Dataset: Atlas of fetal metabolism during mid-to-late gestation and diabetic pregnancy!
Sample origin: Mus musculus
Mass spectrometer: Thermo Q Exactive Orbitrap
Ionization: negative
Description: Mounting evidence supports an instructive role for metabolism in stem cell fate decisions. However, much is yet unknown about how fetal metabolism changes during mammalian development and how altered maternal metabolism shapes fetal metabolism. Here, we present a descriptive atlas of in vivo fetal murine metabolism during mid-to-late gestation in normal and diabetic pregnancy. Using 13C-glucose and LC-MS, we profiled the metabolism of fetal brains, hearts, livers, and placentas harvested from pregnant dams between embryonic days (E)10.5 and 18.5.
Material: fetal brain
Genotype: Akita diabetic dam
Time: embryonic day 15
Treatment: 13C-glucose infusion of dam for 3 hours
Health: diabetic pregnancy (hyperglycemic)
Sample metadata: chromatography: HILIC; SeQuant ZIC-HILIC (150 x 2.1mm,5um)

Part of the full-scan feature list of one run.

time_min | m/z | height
1.63 | 301.2008 | 2.1e5
1.63 | 271.2271 | 2.1e5
1.63 | 326.2690 | 2.0e5
1.63 | 227.2896 | 1.9e5
1.63 | 310.3109 | 1.9e5
1.63 | 400.3055 | 1.7e5
1.63 | 315.2170 | 1.7e5
1.63 | 371.1336 | 1.4e5
1.63 | 346.1759 | 1.1e5
1.63 | 895.5866 | 8.9e4
1.63 | 225.1852 | 7.4e4
1.63 | 778.5568 | 6.5e4
1.63 | 295.2264 | 5.5e4
1.63 | 182.9964 | 5.2e4
1.63 | 88.1716 | 5.0e4
1.63 | 84.9465 | 4.4e4
1.68 | 253.1439 | 2.7e5
1.68 | 265.1073 | 2.5e5
1.68 | 340.2480 | 2.5e5
1.68 | 484.9923 | 2.2e5
1.68 | 276.2326 | 1.8e5
1.68 | 255.3380 | 1.7e5
1.68 | 287.1853 | 1.7e5
1.68 | 211.1328 | 1.7e5
1.68 | 341.2797 | 1.7e5
1.68 | 599.3184 | 1.4e5
1.68 | 524.2974 | 1.3e5
1.68 | 313.2375 | 1.2e5
1.68 | 283.3874 | 1.1e5
1.68 | 255.2724 | 9.7e4
1.68 | 421.1542 | 8.5e4
1.68 | 290.2117 | 8.5e4
1.68 | 619.2863 | 8.4e4
1.68 | 307.2749 | 6.9e4
1.68 | 716.5197 | 6.1e4
1.68 | 71.0123 | 5.2e4
1.73 | 524.2764 | 2.7e5
1.73 | 155.1062 | 2.3e5
1.73 | 198.1852 | 2.1e5
1.73 | 280.2937 | 1.8e5
1.73 | 306.2063 | 1.4e5
1.73 | 281.1407 | 1.2e5
1.73 | 287.2220 | 9.4e4
1.73 | 604.3237 | 9.0e4
1.73 | 464.3134 | 8.8e4
1.73 | 210.1488 | 8.3e4
1.73 | 139.1113 | 5.7e4
1.73 | 307.2104 | 5.3e4
1.77 | 500.2763 | 1.9e5
1.77 | 478.2920 | 1.7e5
1.77 | 436.2818 | 1.6e5
1.77 | 409.2346 | 1.5e5
1.77 | 324.2173 | 1.2e5
1.77 | 280.1968 | 1.1e5
1.77 | 185.1172 | 1.0e5
1.77 | 238.1076 | 1.0e5
1.77 | 800.5606 | 1.0e5
1.77 | 462.2979 | 7.4e4
1.77 | 381.2021 | 7.3e4
1.77 | 305.2226 | 6.9e4
1.77 | 199.1329 | 6.2e4
1.77 | 227.1279 | 5.9e4
1.77 | 241.1437 | 5.8e4
1.82 | 242.1754 | 2.3e5
1.82 | 554.3074 | 1.7e5
1.82 | 528.2925 | 1.6e5
1.82 | 285.2062 | 1.6e5
1.82 | 343.1903 | 1.5e5
1.82 | 465.1430 | 1.3e5
1.82 | 141.0906 | 1.3e5
1.82 | 580.3237 | 1.2e5
1.82 | 184.1330 | 1.0e5
1.82 | 213.1122 | 9.7e4
1.82 | 240.1596 | 8.8e4
1.82 | 257.1387 | 8.2e4
1.82 | 99.0436 | 7.0e4
1.82 | 155.0700 | 6.3e4
1.82 | 540.3285 | 6.2e4
1.87 | 170.1173 | 2.4e5
1.87 | 232.0679 | 1.7e5
1.87 | 142.0985 | 1.5e5
1.87 | 251.0916 | 1.1e5
1.87 | 725.4650 | 8.1e4
1.87 | 377.2668 | 5.8e4
1.87 | 156.1016 | 5.2e4
1.92 | 186.1486 | 1.9e5
1.92 | 171.1013 | 1.8e5
1.92 | 375.0602 | 1.4e5
1.92 | 173.1170 | 1.2e5
1.92 | 188.0375 | 1.1e5
1.92 | 187.1327 | 8.6e4
1.92 | 345.2058 | 7.8e4
1.92 | 241.1071 | 7.4e4
1.92 | 903.4606 | 6.7e4
1.92 | 243.1227 | 5.4e4
1.92 | 198.1488 | 4.8e4
1.97 | 271.1910 | 2.3e5
1.97 | 183.1013 | 2.2e5
1.97 | 157.0856 | 2.1e5
1.97 | 163.0153 | 1.9e5
1.97 | 300.1808 | 1.8e5
1.97 | 207.0108 | 1.6e5
1.97 | 199.0964 | 1.2e5
1.97 | 182.9378 | 1.2e5
1.97 | 214.1435 | 1.1e5
1.97 | 218.0482 | 1.0e5
1.97 | 189.1119 | 9.8e4
1.97 | 164.9766 | 9.3e4
1.97 | 201.1121 | 8.8e4
1.97 | 917.4758 | 8.3e4
1.97 | 211.0963 | 7.3e4
1.97 | 185.0806 | 6.6e4
1.97 | 127.0749 | 6.2e4
1.97 | 197.0808 | 5.7e4
1.97 | 152.0702 | 5.6e4
1.97 | 201.0756 | 5.3e4
1.97 | 199.0599 | 5.2e4
1.97 | 227.0917 | 4.7e4
1.97 | 184.0966 | 4.6e4
1.97 | 113.0593 | 4.3e4
2.02 | 206.0811 | 2.3e5
2.02 | 145.0492 | 1.9e5
2.02 | 239.1019 | 1.9e5
2.02 | 257.1749 | 1.6e5
2.02 | 158.1172 | 1.5e5
2.02 | 243.1592 | 1.4e5
2.02 | 258.1704 | 1.3e5
2.02 | 159.0649 | 1.2e5
2.02 | 242.1391 | 1.2e5
2.02 | 173.0806 | 9.7e4
2.02 | 143.0699 | 9.4e4
2.02 | 233.1020 | 8.9e4
2.02 | 226.1076 | 8.5e4
2.02 | 187.0963 | 7.7e4
2.02 | 235.1209 | 6.4e4
2.02 | 169.0858 | 6.4e4
2.02 | 216.1231 | 6.3e4
2.02 | 215.0914 | 6.3e4
2.02 | 217.1071 | 5.4e4
2.02 | 283.1180 | 4.9e4
2.02 | 170.0809 | 4.9e4
2.02 | 310.1288 | 4.1e4
2.06 | 191.1016 | 8.0e4
2.06 | 184.0601 | 7.6e4
2.12 | 182.9875 | 1.2e5
2.12 | 144.1015 | 3.5e4
2.12 | 94.9909 | 2.4e4
2.17 | 186.1122 | 1.9e5
2.17 | 237.0904 | 9.5e4
2.17 | 206.0212 | 8.1e4
2.17 | 214.9870 | 5.4e4
2.17 | 178.0496 | 4.5e4
2.17 | 231.1341 | 3.4e4
2.17 | 148.9799 | 3.2e4
2.17 | 161.1170 | 2.5e4
2.17 | 569.2631 | 2.4e4
2.23 | 665.2995 | 2.6e5
2.23 | 116.9270 | 2.0e5
2.23 | 91.0206 | 1.3e5
2.23 | 242.0063 | 1.3e5
2.23 | 171.1125 | 4.5e4
2.23 | 349.1157 | 2.4e4
2.23 | 78.9572 | 2.2e4
2.23 | 200.0021 | 1.9e4
2.23 | 220.1459 | 1.8e4
2.28 | 121.0623 | 1.1e5
2.28 | 103.0750 | 5.6e4
2.28 | 184.9511 | 4.2e4
2.28 | 206.1385 | 2.5e4
2.28 | 811.5304 | 2.1e4
2.28 | 160.0237 | 2.1e4
2.28 | 152.0340 | 1.6e4
2.32 | 121.0434 | 1.9e5
2.32 | 121.0233 | 1.4e5
2.32 | 149.0262 | 5.6e4
2.32 | 121.0194 | 5.2e4
2.32 | 184.9326 | 5.0e4
2.32 | 192.9894 | 2.9e4
2.32 | 166.0298 | 2.8e4
2.32 | 187.0598 | 2.2e4
2.32 | 887.5536 | 2.0e4
2.32 | 904.5503 | 2.0e4
2.32 | 166.0647 | 1.8e4
2.38 | 182.9362 | 1.7e5
2.38 | 296.0814 | 9.3e4
2.38 | 184.9666 | 6.6e4
2.38 | 184.9897 | 4.3e4
2.38 | 174.0217 | 1.9e4
2.38 | 126.0545 | 1.8e4
2.38 | 450.1521 | 1.7e4
2.43 | 121.0418 | 2.5e5
2.43 | 121.0119 | 1.2e5
2.43 | 188.9851 | 6.9e4
2.43 | 727.3709 | 5.8e4
2.43 | 77.0380 | 5.5e4
2.43 | 232.1180 | 5.1e4
2.43 | 182.9288 | 5.1e4
2.43 | 275.1029 | 2.3e4
2.43 | 240.1426 | 1.8e4
2.43 | 285.1099 | 1.6e4
2.48 | 120.9924 | 2.0e5
2.48 | 123.9006 | 8.7e4
2.48 | 277.0588 | 5.9e4
2.48 | 121.0455 | 4.7e4
2.48 | 132.8663 | 4.1e4
2.48 | 146.0266 | 3.9e4
2.48 | 411.1873 | 3.1e4
2.48 | 127.0498 | 2.8e4
2.48 | 133.0856 | 1.9e4
2.48 | 265.1471 | 1.5e4
2.54 | 121.0389 | 2.1e5
2.54 | 241.0820 | 2.1e5
2.54 | 115.0021 | 9.2e4
2.54 | 130.9297 | 9.1e4
2.54 | 114.9348 | 7.9e4
2.54 | 242.9819 | 7.4e4
2.54 | 105.9345 | 4.9e4
2.54 | 132.9278 | 4.6e4
2.54 | 121.0094 | 4.6e4
2.54 | 116.9329 | 2.9e4
2.54 | 107.9327 | 2.2e4
2.54 | 279.0559 | 2.0e4
2.54 | 479.2129 | 1.8e4
2.59 | 125.8987 | 2.7e4
2.59 | 134.8635 | 2.4e4
2.59 | 276.0540 | 1.6e4
2.59 | 285.0720 | 1.5e4
2.64 | 121.0153 | 7.2e4
2.64 | 304.0777 | 6.0e4
2.64 | 210.0067 | 2.0e4
2.64 | 137.9852 | 1.5e4
2.69 | 151.0498 | 1.4e5
2.69 | 184.9668 | 6.6e4
2.69 | 197.0216 | 4.0e4
2.74 | 120.9936 | 8.9e4
2.74 | 361.0449 | 5.1e4
2.74 | 220.9352 | 3.5e4
2.74 | 211.0364 | 2.6e4
2.74 | 100.0211 | 2.2e4
2.80 | 87.0437 | 2.5e5
2.80 | 177.0215 | 1.3e5
2.80 | 250.0358 | 8.8e4
2.80 | 144.0651 | 6.2e4
2.80 | 187.1073 | 3.3e4
2.80 | 343.0623 | 3.2e4
2.80 | 140.9767 | 2.6e4
2.80 | 173.9563 | 2.5e4
2.80 | 199.0169 | 2.4e4
2.80 | 172.0603 | 2.3e4
2.80 | 144.0110 | 2.2e4
2.80 | 235.9526 | 1.9e4
2.80 | 151.0057 | 1.7e4
2.80 | 355.0968 | 1.7e4
2.80 | 228.0503 | 1.6e4
2.85 | 217.1182 | 8.6e4
2.85 | 113.0341 | 8.0e4
2.85 | 192.0322 | 5.3e4
2.85 | 188.9383 | 3.7e4
2.85 | 290.0285 | 2.7e4
2.85 | 204.9122 | 2.1e4
2.85 | 272.0181 | 2.0e4
2.85 | 312.0102 | 1.9e4
2.85 | 174.9534 | 1.7e4
2.85 | 320.8943 | 1.6e4
2.85 | 169.0164 | 1.6e4
2.90 | 194.9048 | 3.4e4
2.90 | 138.0546 | 2.2e4
2.90 | 390.9679 | 2.1e4
2.90 | 215.0462 | 2.0e4
2.90 | 232.9237 | 1.9e4
2.90 | 138.9400 | 1.8e4
2.96 | 162.0216 | 1.4e5
2.96 | 133.9903 | 8.1e4
2.96 | 277.1186 | 1.9e4
2.96 | 167.0448 | 1.5e4
3.01 | 158.0445 | 4.7e4
3.01 | 119.0699 | 4.5e4
3.01 | 255.0880 | 3.7e4
3.01 | 197.9621 | 3.6e4
3.01 | 713.3554 | 3.4e4
3.01 | 281.0886 | 2.4e4
3.01 | 136.9978 | 2.1e4
3.01 | 445.0768 | 2.0e4
3.01 | 284.0882 | 1.9e4
3.01 | 94.9691 | 1.9e4
3.01 | 460.1923 | 1.9e4
3.01 | 397.1715 | 1.7e4
3.01 | 884.5354 | 1.7e4
3.06 | 704.3914 | 1.8e5
3.06 | 227.0662 | 1.2e5
3.06 | 184.9516 | 4.3e4
3.06 | 290.0623 | 3.8e4
3.06 | 222.0762 | 3.1e4
3.06 | 215.1027 | 2.9e4
3.06 | 263.0432 | 2.5e4
3.06 | 314.1350 | 2.1e4
3.06 | 86.0233 | 1.7e4
3.06 | 722.5107 | 1.6e4
3.06 | 160.0965 | 1.6e4
3.06 | 303.2320 | 1.5e4
3.12 | 182.9547 | 1.4e5
3.12 | 115.0021 | 9.9e4
3.12 | 446.1765 | 9.5e4
3.12 | 162.0668 | 6.4e4
3.12 | 243.1341 | 5.6e4
3.12 | 218.1392 | 5.5e4
3.12 | 184.9337 | 4.8e4
3.12 | 252.0868 | 4.4e4
3.12 | 77.0130 | 2.0e4
3.12 | 103.0499 | 2.0e4
3.12 | 257.2388 | 2.0e4
3.12 | 152.0450 | 1.8e4
3.12 | 182.9254 | 1.8e4
3.12 | 225.9805 | 1.6e4
3.12 | 255.0971 | 1.4e4
3.17 | 163.0702 | 2.0e5
3.17 | 183.0292 | 1.5e5
3.17 | 182.9880 | 1.3e5
3.17 | 436.1131 | 6.2e4
3.17 | 218.0682 | 6.1e4
3.17 | 218.1883 | 6.0e4
3.17 | 309.1117 | 4.6e4
3.17 | 218.0141 | 3.4e4
3.17 | 182.0449 | 3.1e4
3.17 | 184.8909 | 2.9e4
3.17 | 310.1149 | 2.4e4
3.17 | 103.0273 | 2.3e4
3.17 | 103.0663 | 2.2e4
3.17 | 438.1098 | 2.0e4
3.17 | 256.0765 | 2.0e4
3.22 | 281.0982 | 2.1e5
3.22 | 182.9552 | 1.4e5
3.22 | 322.0759 | 1.1e5
3.22 | 254.0793 | 7.3e4
3.22 | 218.1362 | 6.0e4
3.22 | 218.0652 | 4.9e4
3.22 | 215.0664 | 4.7e4
3.22 | 218.0938 | 4.6e4
3.22 | 456.2337 | 4.4e4
3.22 | 218.0857 | 2.0e4
3.22 | 179.0338 | 1.8e4
3.22 | 382.1811 | 1.7e4
3.22 | 186.0392 | 1.6e4
3.27 | 163.0169 | 1.7e5
3.27 | 218.0913 | 5.4e4
3.27 | 146.0807 | 3.9e4
3.27 | 445.1986 | 2.8e4
3.27 | 149.0454 | 2.7e4
3.27 | 237.0541 | 1.8e4
3.27 | 261.0430 | 1.5e4
3.33 | 392.0675 | 1.7e5
3.33 | 182.8982 | 1.4e5
3.33 | 115.0021 | 1.0e5
3.33 | 132.0110 | 5.3e4
3.33 | 182.9786 | 4.5e4
3.33 | 202.0711 | 3.3e4
3.33 | 136.0059 | 3.3e4
3.33 | 257.0769 | 3.0e4
3.33 | 208.0274 | 2.8e4
3.33 | 379.1709 | 2.6e4
3.33 | 382.1277 | 2.1e4
3.33 | 94.9547 | 2.1e4
3.33 | 129.9988 | 1.8e4
3.33 | 244.0989 | 1.8e4
3.33 | 136.9899 | 1.7e4
3.33 | 120.9935 | 1.7e4
3.38 | 240.0844 | 1.8e5
3.38 | 400.0530 | 9.9e4
3.38 | 103.9975 | 9.6e4
3.38 | 212.0012 | 9.3e4
3.38 | 188.0552 | 6.8e4
3.38 | 429.1896 | 5.9e4
3.38 | 88.0106 | 4.5e4
3.38 | 262.0664 | 4.2e4
3.38 | 185.0281 | 4.0e4
3.38 | 321.0796 | 3.1e4
3.38 | 399.0566 | 2.5e4
3.38 | 259.0135 | 2.3e4
3.38 | 451.1717 | 2.3e4
3.38 | 256.0584 | 2.1e4
3.38 | 459.1946 | 1.9e4
3.38 | 218.0594 | 1.7e4
3.38 | 266.0885 | 1.6e4
3.38 | 410.0409 | 1.5e4
3.38 | 171.0762 | 1.5e4
3.38 | 100.0389 | 1.5e4
3.38 | 411.0885 | 1.4e4
3.43 | 180.0325 | 8.6e4
3.43 | 180.0402 | 6.3e4
3.43 | 276.9308 | 5.7e4
3.43 | 298.9126 | 4.7e4
3.43 | 412.1914 | 2.2e4
3.43 | 219.0999 | 2.2e4
3.43 | 236.0038 | 2.1e4
3.43 | 344.1451 | 1.9e4
3.43 | 214.0348 | 1.8e4
3.48 | 144.0287 | 6.4e4
3.48 | 409.1817 | 5.2e4
3.48 | 256.0930 | 3.6e4
3.48 | 221.0290 | 2.5e4
